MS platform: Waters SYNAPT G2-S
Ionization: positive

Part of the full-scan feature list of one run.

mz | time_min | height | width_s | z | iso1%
664.9349 | 8.73 | 1.8e3 | 38 | - | -
707.3442 | 8.73 | 1.4e3 | 13 | - | -
471.2118 | 8.73 | 1.3e3 | 12 | - | -
575.2807 | 8.73 | 1.2e3 | 19 | - | -
137.9642 | 8.73 | 1.2e3 | 53 | - | -
158.0960 | 8.73 | 9.2e2 | 34 | - | -
244.2262 | 8.76 | 3.6e3 | 11 | - | -
261.1831 | 8.76 | 2.2e3 | 21 | - | -
171.1486 | 8.76 | 2.1e3 | 96 | - | -
361.2333 | 8.76 | 2.1e3 | 27 | - | -
331.1522 | 8.76 | 1.9e3 | 13 | - | -
461.2151 | 8.76 | 1.9e3 | 58 | - | -
307.1871 | 8.76 | 1.4e3 | 17 | - | -
170.0962 | 8.76 | 1.3e3 | 11 | - | -
704.3334 | 8.76 | 1.3e3 | 15 | - | -
245.2268 | 8.76 | 1.3e3 | 9 | - | -
327.1953 | 8.76 | 1.1e3 | 13 | - | -
383.2086 | 8.76 | 8.6e2 | 11 | - | -
277.1767 | 8.76 | 7.8e2 | 13 | - | -
669.9435 | 8.81 | 2.3e3 | 32 | - | -
324.3246 | 8.81 | 2.1e3 | 21 | - | -
478.1869 | 8.81 | 1.3e3 | 47 | - | -
263.2354 | 8.81 | 1.3e3 | 17 | - | -
345.1879 | 8.81 | 1.2e3 | 15 | - | -
332.1920 | 8.81 | 1.1e3 | 49 | - | -
221.1524 | 8.81 | 9.8e2 | 13 | - | -
354.1928 | 8.84 | 3.7e3 | 19 | - | -
722.3440 | 8.84 | 3.3e3 | 17 | - | -
369.1078 | 8.84 | 3.0e3 | 17 | - | -
743.3629 | 8.84 | 2.9e3 | 19 | - | -
283.1878 | 8.84 | 2.4e3 | 17 | - | -
299.0598 | 8.84 | 2.1e3 | 9 | - | -
351.2135 | 8.84 | 1.5e3 | 45 | - | -
259.2046 | 8.84 | 1.4e3 | 34 | - | -
215.1782 | 8.84 | 1.0e3 | 17 | - | -
173.0787 | 8.84 | 8.1e2 | 11 | - | -
292.1972 | 8.84 | 8.1e2 | 15 | - | -
659.4789 | 8.87 | 3.7e3 | 30 | 2 | 61
312.3612 | 8.87 | 1.8e3 | 21 | - | -
741.3529 | 8.87 | 1.6e3 | 19 | - | -
283.2617 | 8.87 | 1.6e3 | 8 | - | -
285.1825 | 8.87 | 1.5e3 | 34 | - | -
377.2152 | 8.87 | 1.1e3 | 13 | - | -
261.1295 | 8.87 | 9.8e2 | 13 | - | -
707.4080 | 8.91 | 4.2e3 | 29 | 1 | 64
437.1383 | 8.91 | 3.4e3 | 56 | - | -
199.1686 | 8.91 | 2.2e3 | 17 | - | -
439.1345 | 8.91 | 2.0e3 | 43 | - | -
420.1861 | 8.91 | 1.9e3 | 64 | - | -
652.4172 | 8.91 | 1.8e3 | 16 | - | -
745.3606 | 8.91 | 1.7e3 | 17 | - | -
290.2183 | 8.91 | 1.2e3 | 25 | - | -
401.2072 | 8.94 | 2.9e3 | 14 | - | -
664.4330 | 8.94 | 2.8e3 | 36 | - | -
295.2243 | 8.94 | 1.9e3 | 14 | - | -
703.3783 | 8.94 | 1.6e3 | 10 | - | -
247.2409 | 8.94 | 1.6e3 | 34 | - | -
251.1626 | 8.94 | 1.5e3 | 29 | - | -
670.4437 | 8.94 | 1.5e3 | 25 | - | -
672.9217 | 8.94 | 1.4e3 | 27 | - | -
354.6943 | 8.94 | 1.3e3 | 10 | - | -
637.9664 | 8.98 | 3.8e3 | 34 | - | -
711.4320 | 8.98 | 3.0e3 | 15 | - | -
257.1499 | 8.98 | 2.3e3 | 28 | - | -
307.2247 | 8.98 | 2.2e3 | 15 | - | -
347.2176 | 8.98 | 1.9e3 | 17 | - | -
149.1320 | 8.98 | 1.8e3 | 51 | - | -
433.1688 | 8.98 | 1.5e3 | 14 | - | -
140.9922 | 8.98 | 1.5e3 | 64 | - | -
650.4076 | 9.01 | 4.2e3 | 58 | 2 | 56
724.4212 | 9.01 | 3.8e3 | 13 | 2 | 76
765.9650 | 9.01 | 3.0e3 | 15 | 2 | 98
787.9772 | 9.01 | 2.6e3 | 12 | 2 | 132
144.9818 | 9.01 | 2.3e3 | 117 | - | -
809.9920 | 9.01 | 1.8e3 | 10 | - | -
697.4481 | 9.01 | 1.8e3 | 13 | - | -
832.0041 | 9.01 | 1.5e3 | 8 | 2 | 132
434.1609 | 9.01 | 1.5e3 | 34 | - | -
798.4424 | 9.01 | 1.5e3 | 14 | - | -
680.4271 | 9.01 | 1.4e3 | 17 | - | -
751.9411 | 9.01 | 1.3e3 | 10 | - | -
785.4967 | 9.01 | 1.2e3 | 12 | - | -
642.4206 | 9.05 | 4.3e3 | 34 | 2 | 74
699.9256 | 9.05 | 4.2e3 | 13 | 2 | 99
721.9376 | 9.05 | 4.1e3 | 13 | 2 | 66
743.9527 | 9.05 | 4.0e3 | 10 | 2 | 123
658.3817 | 9.05 | 3.4e3 | 13 | - | -
768.4442 | 9.05 | 3.3e3 | 10 | 2 | 57
647.9305 | 9.05 | 3.2e3 | 36 | - | -
746.4317 | 9.05 | 3.1e3 | 12 | 2 | 71
706.3933 | 9.05 | 2.7e3 | 32 | - | -
655.9015 | 9.05 | 2.7e3 | 15 | - | -
385.3801 | 9.05 | 2.6e3 | 10 | - | -
133.9744 | 9.05 | 2.6e3 | 93 | - | -
647.3889 | 9.05 | 2.5e3 | 21 | - | -
732.4046 | 9.05 | 2.5e3 | 10 | - | -
688.3791 | 9.05 | 2.3e3 | 17 | - | -
741.4732 | 9.05 | 2.3e3 | 10 | - | -
710.3941 | 9.05 | 2.0e3 | 21 | - | -
677.3877 | 9.05 | 2.0e3 | 8 | - | -
